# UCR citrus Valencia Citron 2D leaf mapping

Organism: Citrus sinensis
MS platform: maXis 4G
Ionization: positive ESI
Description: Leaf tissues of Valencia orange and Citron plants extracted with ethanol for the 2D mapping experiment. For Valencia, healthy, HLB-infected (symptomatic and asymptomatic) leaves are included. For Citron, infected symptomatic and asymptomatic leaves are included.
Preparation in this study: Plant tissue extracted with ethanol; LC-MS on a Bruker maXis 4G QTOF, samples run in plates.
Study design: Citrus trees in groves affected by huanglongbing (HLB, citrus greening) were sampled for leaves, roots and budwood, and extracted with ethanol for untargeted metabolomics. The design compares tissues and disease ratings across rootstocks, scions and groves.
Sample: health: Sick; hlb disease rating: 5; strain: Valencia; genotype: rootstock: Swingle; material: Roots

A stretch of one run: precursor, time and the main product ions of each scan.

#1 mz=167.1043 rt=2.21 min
84.9596 46
102.9689 8
125.9879 26
134.0131 7
143.9978 50
145.0006 13
161.0232 10
162.0092 33
162.9374 8
167.1018 100

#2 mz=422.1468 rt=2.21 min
134.0602 100
167.0703 45
176.0669 31
188.0742 23
203.0646 20
225.1465 31
242.1169 43
243.1647 25
260.0895 24
270.0764 26

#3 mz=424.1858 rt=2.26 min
85.0269 20
127.0384 14
145.0510 13
161.1297 9
207.1379 45
225.1480 100
226.1513 12
243.1572 33
299.1132 18
341.1294 8

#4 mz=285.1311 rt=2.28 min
85.1014 7
159.1176 12
173.1015 6
182.0761 7
201.1358 7
243.0586 11
251.0871 6
258.0745 11
271.0372 8
285.1306 100

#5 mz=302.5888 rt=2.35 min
85.0273 39
98.9748 31
105.0321 100
177.0064 37
219.0157 42
224.1034 69
237.0289 79
279.0376 94
280.0641 53
298.0739 81

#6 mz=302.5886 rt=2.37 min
105.0324 100
158.9959 29
200.0442 19
201.0072 20
219.0196 23
224.1060 62
237.0256 42
261.0287 18
279.0368 55
298.0740 52

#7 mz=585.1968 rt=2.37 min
105.0327 10
224.1061 41
225.1070 11
279.0326 10
303.0941 14
347.0909 13
365.1042 24
366.1065 8
423.1420 8
585.1986 100

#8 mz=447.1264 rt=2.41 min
97.0262 5
152.0748 7
165.0133 6
175.0394 4
176.0730 6
179.0715 6
238.8329 5
245.0821 7
445.1123 5
447.1286 100

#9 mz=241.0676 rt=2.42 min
159.0602 8
181.0451 34
189.0540 6
201.0512 7
203.0659 9
217.0064 6
219.1130 6
220.1045 6
232.0467 9
241.0641 100

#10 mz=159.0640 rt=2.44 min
97.9661 5
99.0337 5
106.9924 14
113.9646 5
117.0520 8
125.0010 18
136.0119 3
145.0044 3
153.9772 3
159.0631 100

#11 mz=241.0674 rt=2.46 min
107.0873 3
159.0656 7
173.0514 3
176.9643 4
181.0459 13
189.0532 3
198.0540 3
201.1597 3
221.0981 3
241.0682 100

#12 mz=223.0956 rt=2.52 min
121.0275 100
131.0482 11
152.9586 10
157.9736 13
161.1392 10
176.9827 18
177.9877 11
216.9766 22
219.0808 17
223.0986 72

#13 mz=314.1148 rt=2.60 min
105.0360 52
119.0823 57
149.0573 100
153.1290 49
158.9958 86
221.0344 62
235.0209 44
245.0947 51
260.0990 40
261.0857 65

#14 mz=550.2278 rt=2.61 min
105.0337 19
224.1069 100
225.1103 15
242.1159 72
243.1204 11
404.1700 5
511.1957 7

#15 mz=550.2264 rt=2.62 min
105.0324 17
106.0363 5
224.1055 100
225.1121 21
242.1169 84
243.1206 16
404.1678 12

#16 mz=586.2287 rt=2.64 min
147.0426 6
174.0910 9
175.0387 16
200.1065 7
207.0639 27
218.1175 34
336.1460 6
380.1699 100
381.1729 17
586.2282 100

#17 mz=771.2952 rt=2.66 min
105.0330 5
121.0653 14
224.1059 41
225.1126 9
242.1173 8
476.1499 5
512.1762 9
513.1725 5
530.1909 28
771.2990 100

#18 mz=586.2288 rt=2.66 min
175.0380 15
203.0668 9
207.0674 35
218.1168 37
261.0780 25
380.1690 93
381.1709 26
423.1288 12
424.1378 10
586.2252 100

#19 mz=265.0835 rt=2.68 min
79.0512 42
133.0504 55
134.9435 40
151.1229 46
158.9971 100
161.1357 78
171.0244 41
187.0333 47
191.0351 42
204.0737 67

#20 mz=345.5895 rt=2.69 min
105.0330 100
201.0065 18
219.0152 33
224.1052 59
225.1132 14
237.0297 48
255.0365 19
261.0229 17
279.0397 37
321.0465 19

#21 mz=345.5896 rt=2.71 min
105.0320 100
163.0737 13
177.0050 12
189.0057 14
219.0198 25
224.1042 63
237.0298 32
279.0388 87
298.0720 13
321.0489 14

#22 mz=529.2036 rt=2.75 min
152.0685 9
207.0655 11
229.0805 8
259.0365 7
415.1727 22
493.1289 9
511.1997 12
526.2340 21
527.2359 11
529.2034 100

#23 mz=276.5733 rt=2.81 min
147.0450 52
175.0377 56
203.0227 30
207.0667 100
234.9543 59
242.0640 27
252.9599 56
256.0631 95
257.9721 31
265.0707 44

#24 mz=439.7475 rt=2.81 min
147.0409 8
195.0973 13
195.1373 7
231.0474 10
258.1166 9
297.0952 9
369.2129 11
388.1015 7
400.2285 8
439.7439 100

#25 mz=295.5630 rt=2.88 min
158.9972 14
175.0370 27
177.0052 13
203.0711 30
219.0181 24
245.0829 67
275.0521 30
284.0549 100
285.0563 16
293.0590 95

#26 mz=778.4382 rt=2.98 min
207.0686 4
209.1011 4
335.1910 4
480.2307 4
565.1404 3
577.2964 4
598.6893 3
684.7549 4
733.4325 4
778.4343 100

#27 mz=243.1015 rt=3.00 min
97.0257 13
129.8557 18
161.1342 36
175.0421 17
189.0564 80
205.0157 19
224.0987 16
226.0893 12
228.0951 13
243.1041 100

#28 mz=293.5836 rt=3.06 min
105.0328 100
157.0165 20
175.0266 21
217.0378 17
224.1050 78
243.0152 16
251.0706 15
259.0483 15
261.0297 33
284.0540 22

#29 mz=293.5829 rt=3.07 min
105.0321 81
157.0152 17
175.0264 26
217.0365 15
219.0161 29
224.1058 100
225.1104 17
243.0159 20
251.0655 20
261.0287 35

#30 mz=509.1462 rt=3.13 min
105.0329 44
207.0634 33
224.1072 98
242.1117 89
244.0985 87
245.0607 39
262.1109 34
426.1508 44
460.1359 33
468.1624 100

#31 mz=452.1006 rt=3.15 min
175.0403 12
187.0376 8
203.0700 100
204.0719 10
245.0791 41
246.0836 8
273.0623 15
288.0849 26
450.1356 10
452.1034 15

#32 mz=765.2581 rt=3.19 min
421.1956 9
439.2181 17
465.1970 9
483.1993 12
501.2142 10
563.1620 9
701.2147 100
702.2184 33
703.2158 12
719.2260 20

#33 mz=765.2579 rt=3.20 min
421.2016 18
439.2142 21
483.2011 20
501.2152 22
581.1742 18
701.2189 100
702.2236 32
703.2219 15
719.2263 19
762.2902 13

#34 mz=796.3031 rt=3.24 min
105.0325 7
127.0387 10
224.1067 100
225.1096 12
242.1182 32
243.1184 6
656.2311 7
692.2515 5
796.3047 8

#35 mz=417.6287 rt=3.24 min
105.0323 81
158.9975 39
224.1041 46
225.0092 34
227.0405 41
243.0132 41
254.0571 46
261.0253 47
364.8807 33
366.1112 100

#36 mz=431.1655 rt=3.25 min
134.9619 8
183.1129 100
184.1143 12
207.0589 9
209.0835 10
224.1047 10
232.0970 9
335.9855 8
351.1421 9
356.1042 8

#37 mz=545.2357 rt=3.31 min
183.1058 12
195.1128 16
407.2197 16
425.2319 16
431.2030 22
471.2334 15
489.2448 12
501.2381 13
507.4947 13
545.2362 100

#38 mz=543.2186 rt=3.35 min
135.8608 13
207.0647 12
209.0825 12
429.1937 18
498.4893 37
499.2355 14
507.5021 22
509.9975 14
519.0018 16
543.2211 100

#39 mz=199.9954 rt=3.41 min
106.9903 13
130.0196 14
158.0059 23
175.9691 28
176.0122 51
176.9793 100
177.0432 26
184.0864 16
194.9877 32
199.9984 31

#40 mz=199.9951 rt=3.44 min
158.0014 13
158.0357 11
158.9594 22
176.0137 47
176.9812 35
186.0568 14
192.9819 16
194.9893 17
198.0563 12
199.9981 100

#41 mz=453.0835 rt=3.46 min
175.0378 9
187.0385 7
203.0703 100
204.0723 14
245.0798 31
246.0866 6

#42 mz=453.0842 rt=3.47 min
175.0388 9
187.0378 10
203.0698 100
204.0730 11
245.0793 53
246.0828 8

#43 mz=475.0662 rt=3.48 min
203.0702 24
245.0767 4
251.0652 8
267.0640 13
268.0641 6
285.0739 6
337.0723 4
343.0513 4
371.0587 6
475.0664 100

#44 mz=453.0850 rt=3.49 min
175.0375 11
187.0397 8
203.0700 100
204.0736 13
245.0802 48
246.0824 9
288.0847 5
453.0789 5

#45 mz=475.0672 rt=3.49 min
127.0399 6
147.0466 5
203.0714 19
229.0836 11
267.0666 25
285.0734 25
343.0634 10
459.2785 18
460.2724 6
475.0640 100

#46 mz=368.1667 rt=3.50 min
85.0266 16
99.0415 9
103.0576 8
137.0959 13
182.0761 8
207.0683 8
241.0361 12
350.1646 18
359.1599 56
368.1676 100

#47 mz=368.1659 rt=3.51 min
106.0367 13
149.0639 14
187.0074 13
193.8936 15
203.0181 13
229.0870 14
236.1349 14
348.1482 17
359.1764 14
368.1672 100

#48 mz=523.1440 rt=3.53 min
127.0400 6
205.0504 17
217.0484 11
258.1113 31
259.0962 8
275.0926 100
276.0979 16
408.1630 6
506.1749 5
507.5082 9

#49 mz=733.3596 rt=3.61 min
354.6559 25
355.1585 26
376.6687 86
377.1688 23
664.3419 50
692.3373 100
708.3698 22
714.3860 63
715.3857 23
733.3582 41

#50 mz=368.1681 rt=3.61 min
249.0690 18
277.1008 34
288.1516 22
306.1512 26
347.1696 18
355.1564 25
358.1352 33
358.1732 25
359.1609 52
368.1729 100

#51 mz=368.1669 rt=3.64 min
85.0269 15
145.0509 11
201.0085 9
276.1296 22
288.1501 10
337.1639 12
359.1597 27
359.6536 11
360.1705 16
368.1696 100

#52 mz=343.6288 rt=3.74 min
98.9748 45
157.1031 25
229.0980 27
241.1018 41
250.1060 34
259.1095 100
272.1007 40
280.1161 67
281.1054 25
289.1219 27

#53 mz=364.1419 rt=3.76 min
98.9750 57
229.0989 90
241.0946 44
250.1073 53
259.1092 100
263.0962 80
271.1146 46
272.1002 79
289.1213 87
302.1093 44

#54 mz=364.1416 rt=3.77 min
98.9756 54
220.0958 61
229.1006 53
250.1041 81
259.1077 100
263.0922 56
272.1007 73
301.1233 42
302.1097 93
341.1272 46

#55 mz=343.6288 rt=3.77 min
98.9774 100
231.0958 40
232.0910 39
238.0913 43
259.1088 94
273.0598 41
280.1152 47
289.1211 41
316.0857 68
329.0898 41

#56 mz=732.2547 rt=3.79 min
224.1105 37
455.2090 17
457.1875 31
603.2067 19
619.2372 22
663.2235 91
664.2285 22
681.2454 100
682.2551 23
692.2414 18

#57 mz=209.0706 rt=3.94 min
84.9596 68
97.9891 70
142.0775 62
157.0329 54
162.0059 73
175.0361 77
194.0460 59
200.0647 93
204.9753 100
207.1376 68

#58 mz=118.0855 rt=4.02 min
118.0860 100
118.1248 12

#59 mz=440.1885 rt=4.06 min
85.0279 7
127.0378 12
175.0318 5
207.0706 5
229.0555 5
277.1122 5
279.1507 6
359.1672 5
385.1615 5
440.1854 100

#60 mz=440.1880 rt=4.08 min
107.0866 6
165.0179 7
177.0463 5
227.0665 7
243.0534 7
328.6656 7
337.1650 5
350.6601 9
371.1888 7
440.1863 100

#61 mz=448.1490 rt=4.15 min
133.0982 17
195.1144 24
203.1044 16
219.0141 24
253.1560 18
279.0342 77
294.1373 17
396.1441 100
417.1579 20
426.1512 97

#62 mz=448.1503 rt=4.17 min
219.0156 28
237.0286 18
245.0751 17
249.1271 17
273.0640 25
336.1173 19
341.2125 22
396.1460 100
417.1485 18
426.1619 41

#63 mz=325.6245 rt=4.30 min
207.0803 17
216.0885 18
229.0872 19
238.0852 59
239.0694 31
272.1091 32
282.0986 41
291.0989 100
303.1112 37
314.1195 19

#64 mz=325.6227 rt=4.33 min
173.0715 31
187.0712 31
207.0877 28
226.0645 38
255.0764 30
260.0984 55
269.1117 39
282.0934 35
285.1097 33
291.1000 100

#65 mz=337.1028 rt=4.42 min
207.1151 10
210.1376 11
223.0293 9
225.0642 9
246.0960 10
273.0884 10
282.0947 40
294.9130 9
295.9214 13
337.1042 100

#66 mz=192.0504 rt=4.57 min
147.0399 9
151.0201 10
160.0262 23
161.0366 10
169.0322 76
171.0364 9
171.0686 9
178.0383 100
179.0382 15
187.0443 49

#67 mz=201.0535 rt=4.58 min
125.0047 14
158.9639 17
160.0298 14
167.0911 12
168.0152 15
169.0354 100
176.9809 39
178.0394 95
187.0443 35
201.0539 31

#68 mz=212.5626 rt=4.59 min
143.9947 93
178.0399 86
179.0375 100
180.0287 63
181.0483 61
186.0559 65
187.0437 77
190.0437 67
200.0334 79
201.0602 81

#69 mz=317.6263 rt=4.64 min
135.0794 22
229.1008 49
234.0916 20
238.1038 53
243.0954 27
252.1012 43
253.0886 21
274.0935 23
283.1003 100
295.1118 26

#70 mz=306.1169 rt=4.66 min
134.0588 100
205.0487 21
231.1025 18
259.0982 89
260.0883 19
267.0642 39
274.7435 16
283.1000 96
290.0827 19
295.1110 17

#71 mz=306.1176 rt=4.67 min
134.0600 100
191.0831 7
201.0598 6
259.0938 28
267.0671 7
269.1059 6
281.0729 10
283.0984 8
290.0855 13
304.0511 16

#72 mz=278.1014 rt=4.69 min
81.0322 14
113.0600 11
166.0177 14
166.0506 100
180.0528 11
216.9534 11
220.1339 13
221.9115 13
236.9469 19
252.9578 13

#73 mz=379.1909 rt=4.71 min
95.0103 9
158.9709 5
159.0073 100
379.1871 29

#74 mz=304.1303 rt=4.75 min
134.0603 100
146.0623 10
189.1016 12
247.1191 13
259.1016 14
271.0957 8
275.1192 22
287.0797 8
302.0978 12
304.1331 66

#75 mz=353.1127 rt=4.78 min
257.0517 4
282.0584 5
295.0701 11
298.0577 24
299.0587 5
306.1584 15
323.0673 12
325.1169 9
338.0882 7
353.1134 100

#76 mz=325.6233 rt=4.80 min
225.1658 25
228.0579 30
241.0890 32
282.0962 47
285.1117 28
294.1031 38
297.1140 52
302.0913 100
308.1637 29
313.0956 32

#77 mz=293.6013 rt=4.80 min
147.0425 15
160.0464 8
161.0614 9
175.0402 62
237.1124 10
251.0661 23
273.0881 11
275.2150 10
282.0934 100
291.0966 15

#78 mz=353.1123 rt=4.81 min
226.9621 4
248.0441 4
296.0770 4
298.0561 22
306.1607 4
321.0916 7
323.0662 11
325.1143 8
338.0853 5
353.1125 100

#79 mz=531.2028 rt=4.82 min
161.0590 36
477.1861 33
477.6858 27
486.1869 46
490.1758 59
490.6777 39
493.1841 93
499.1831 100
499.6821 62
501.1805 86

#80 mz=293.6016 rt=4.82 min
133.0653 21
175.0392 66
177.0489 27
178.0632 17
189.0566 21
231.0912 24
237.0866 19
273.0930 35
282.0924 100
285.0982 20

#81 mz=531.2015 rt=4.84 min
468.1820 33
477.1837 49
477.6894 32
486.1873 80
490.1777 64
490.6757 39
493.1818 98
499.1815 100
499.6848 53
501.1791 99

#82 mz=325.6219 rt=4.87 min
131.9775 32
239.0676 53
264.2265 31
266.1127 51
271.0970 96
282.0907 83
285.1175 37
293.0769 33
294.0999 43
302.0878 100

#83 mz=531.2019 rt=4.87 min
161.0607 31
477.6923 16
483.1726 21
486.1902 31
490.1697 47
490.6719 25
491.1780 20
493.1837 100
499.1860 38
501.1805 24

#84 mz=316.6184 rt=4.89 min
149.0601 91
233.0513 14
238.0830 13
246.0824 18
250.9285 13
273.0975 17
282.0979 100
284.8059 13
291.1033 22
294.1056 41

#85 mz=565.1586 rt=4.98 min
225.1134 7
272.0878 21
294.0751 100
295.0751 16
315.2014 8
337.1072 14
340.1227 7
346.0532 8
347.0664 8
552.1047 9

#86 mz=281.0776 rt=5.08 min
99.9824 13
138.1247 11
147.0449 20
152.9859 12
184.9377 13
191.9680 12
247.0591 12
268.1187 14
270.9400 15
281.0793 100

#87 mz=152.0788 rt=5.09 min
83.0574 30
92.0257 31
113.0195 23
129.0422 24
129.0628 100
134.9431 20
135.1078 34
140.0056 22
141.0694 19
152.0815 37

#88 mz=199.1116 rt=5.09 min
129.0703 15
156.9634 14
165.0681 19
170.0233 20
174.9713 100
176.9784 17
184.0881 28
185.0907 17
195.0588 15
199.1089 99

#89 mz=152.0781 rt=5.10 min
114.0369 74
117.0459 81
120.0555 48
133.0518 79
134.0410 48
138.0198 86
140.9600 55
141.0735 100
147.0185 45
148.0371 71

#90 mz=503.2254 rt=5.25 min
161.0598 9
205.0544 6
228.1883 9
261.1301 7
271.1354 6
343.2252 100
344.2296 27
441.2451 9
459.2352 15
503.2311 19

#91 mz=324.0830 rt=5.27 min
155.0844 21
173.9654 14
175.0361 15
229.0847 23
230.0969 15
281.0777 19
287.3535 24
302.8981 17
303.0725 21
324.0792 100

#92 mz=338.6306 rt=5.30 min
98.9756 21
116.9845 57
134.9973 24
176.0235 31
216.1143 27
221.1032 22
234.0843 23
243.0986 45
264.1028 36
337.1037 100

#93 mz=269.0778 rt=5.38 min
185.0584 27
211.0750 20
226.2167 16
229.0841 89
242.1193 23
251.0685 100
252.0679 28
257.0673 39
259.0718 21
266.0643 15

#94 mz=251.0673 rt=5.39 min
134.0578 1
251.0671 100

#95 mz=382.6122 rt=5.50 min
229.0852 20
257.0653 31
266.0696 77
275.0747 29
285.0467 9
303.0528 26
362.1014 15
371.1043 100
372.1099 10
380.1089 34

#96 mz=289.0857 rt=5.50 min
175.0389 6
229.0863 30
248.0587 6
251.0657 15
257.0637 22
266.0703 73
269.0771 8
275.0753 100
276.0789 6
287.0836 6

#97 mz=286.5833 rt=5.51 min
161.0349 12
175.0370 11
213.0542 11
229.0839 40
257.0650 37
266.0704 97
273.0720 17
275.0760 100
284.0746 12
285.0421 9

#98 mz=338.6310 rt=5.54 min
98.9734 27
116.9841 25
134.9951 12
140.0003 25
158.0130 47
176.0221 53
199.0387 11
243.0970 15
265.0911 18
337.1039 100

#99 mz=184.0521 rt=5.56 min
97.9716 9
151.9985 9
152.0315 28
156.0748 9
159.9668 20
161.0348 100
170.0405 88
170.1712 11
179.0468 53
182.0482 19

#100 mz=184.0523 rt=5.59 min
105.0335 23
159.9726 23
161.0353 96
162.0034 18
168.0554 15
170.0430 100
173.0390 13
177.0560 14
179.0476 59
182.0471 44
